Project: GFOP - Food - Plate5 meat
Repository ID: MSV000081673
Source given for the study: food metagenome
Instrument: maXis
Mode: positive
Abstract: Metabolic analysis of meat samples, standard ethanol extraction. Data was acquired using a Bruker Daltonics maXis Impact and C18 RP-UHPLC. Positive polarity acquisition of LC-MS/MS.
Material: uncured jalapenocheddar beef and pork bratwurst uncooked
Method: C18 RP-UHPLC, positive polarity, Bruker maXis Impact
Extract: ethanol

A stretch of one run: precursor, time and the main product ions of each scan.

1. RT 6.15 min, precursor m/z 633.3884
286.145;8,287.148;6,328.114;6,328.190;100,329.194;17,337.105;64,337.230;5,338.108;11

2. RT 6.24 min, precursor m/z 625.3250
324.159;2,331.955;2,351.960;1,393.970;2,413.977;2,415.972;1,455.987;3,475.995;3,477.989;5,540.005;12,541.008;2,558.016;4,622.028;100,623.031;26

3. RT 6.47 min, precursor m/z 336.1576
133.064;11,336.158;100

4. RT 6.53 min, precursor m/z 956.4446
334.142;100,335.145;20,336.149;3,352.152;10,353.155;2,645.293;3,646.297;1

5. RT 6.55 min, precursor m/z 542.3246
86.097;4,104.106;17,124.999;7,146.982;3,184.073;100,185.077;4,335.256;2,481.234;11,482.235;3,524.316;3,540.310;2,542.322;16

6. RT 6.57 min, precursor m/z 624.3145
112.076;11,161.059;2,164.108;2,169.065;5,197.059;3,199.075;5,227.070;51,228.074;7,312.160;83,313.163;16,314.167;2,393.972;2,455.988;2,475.993;2,477.990;4,540.006;11,558.017;4,622.029;100

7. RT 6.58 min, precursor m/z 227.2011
79.055;3,81.070;2,83.085;3,93.071;4,95.088;3,97.065;4,105.045;3,107.089;2,115.055;17,121.100;3,141.070;100,142.075;7,155.050;2,159.042;2,169.065;42,170.068;4,197.059;11,199.075;8

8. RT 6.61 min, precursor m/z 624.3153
112.075;11,164.107;2,169.064;3,197.060;2,199.075;3,227.070;25,228.074;3,312.160;41,313.164;8,393.970;2,413.976;1,455.987;2,475.995;2,477.990;3,540.005;9,541.009;1,558.016;3,622.029;100

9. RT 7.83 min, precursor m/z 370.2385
86.098;7,98.097;9,112.079;4,131.050;12,135.043;100,136.048;10,138.091;5,149.062;3,153.108;3,157.063;4,159.044;3,161.058;11,187.074;9,248.202;14,257.158;5,285.150;10,287.163;5,370.237;100

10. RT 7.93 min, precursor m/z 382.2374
98.060;5,124.077;5,131.003;5,131.050;18,135.043;100,136.049;10,159.043;6,161.061;15,175.075;5,187.069;6,309.174;18,310.180;6,355.214;5,382.238;80

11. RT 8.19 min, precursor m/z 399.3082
175.015;13,231.077;10,317.184;2,399.310;100

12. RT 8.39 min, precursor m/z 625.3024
331.954;1,351.961;1,393.971;2,413.976;2,415.976;2,455.987;2,457.984;1,475.993;3,477.990;5,540.006;11,541.005;2,558.019;5,622.028;100,623.032;27,625.301;3

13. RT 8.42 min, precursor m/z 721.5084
184.073;30,721.508;100

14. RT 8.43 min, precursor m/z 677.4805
184.071;2,677.482;100

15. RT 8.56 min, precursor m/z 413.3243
135.045;5,319.195;5,337.206;14,338.208;3,410.474;2,411.473;3,413.325;100

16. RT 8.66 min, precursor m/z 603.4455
603.445;100

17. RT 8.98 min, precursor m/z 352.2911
82.066;4,86.096;5,95.083;2,96.082;2,104.106;2,124.998;13,184.074;100,185.075;5,256.266;2,264.269;70,265.271;11

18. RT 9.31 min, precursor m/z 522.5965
184.074;5,271.322;3,381.333;3,479.272;10,480.258;3,520.582;6,522.599;100

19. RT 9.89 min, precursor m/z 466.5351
85.102;5,332.109;3,464.521;13,466.535;100

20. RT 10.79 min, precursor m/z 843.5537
184.074;14,475.295;7,533.335;4,591.366;4,780.553;6,821.056;5,841.714;4,843.555;100

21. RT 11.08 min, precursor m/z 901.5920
87.043;3,99.079;4,157.123;3,200.123;4,305.980;3,417.248;4,475.296;5,476.294;3,533.336;3,577.495;2,591.373;3,649.418;4,707.460;5,765.503;3,823.542;4,899.110;6,899.615;4,901.596;100

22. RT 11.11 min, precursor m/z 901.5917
157.123;4,341.193;3,417.246;3,475.287;7,533.340;4,591.365;4,649.405;3,707.449;6,765.505;4,899.124;3,899.603;5,901.594;100

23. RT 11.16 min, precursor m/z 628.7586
438.285;7,447.293;6,621.419;6,628.762;100

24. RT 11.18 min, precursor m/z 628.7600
438.287;10,447.301;12,622.414;7,628.758;100

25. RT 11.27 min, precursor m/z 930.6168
87.046;3,117.091;3,157.102;3,200.121;5,203.132;3,359.200;3,417.246;3,475.287;4,533.329;3,577.515;6,591.372;6,603.538;4,605.550;2,649.416;4,707.469;5,765.499;3,928.142;2,930.618;100

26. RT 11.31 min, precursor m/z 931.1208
417.244;5,577.513;8,578.525;3,591.370;4,603.529;5,765.494;4,928.134;4,928.640;8,931.122;100

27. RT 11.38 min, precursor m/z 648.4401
496.330;7,648.439;100

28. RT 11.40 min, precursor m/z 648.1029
438.282;5,438.777;4,467.314;4,648.105;100

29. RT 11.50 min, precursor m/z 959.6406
200.122;6,475.285;5,533.327;9,591.371;6,765.476;5,823.544;5,957.167;5,959.640;100

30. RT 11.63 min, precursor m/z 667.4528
87.046;6,539.342;6,583.387;6,651.778;6,667.448;100
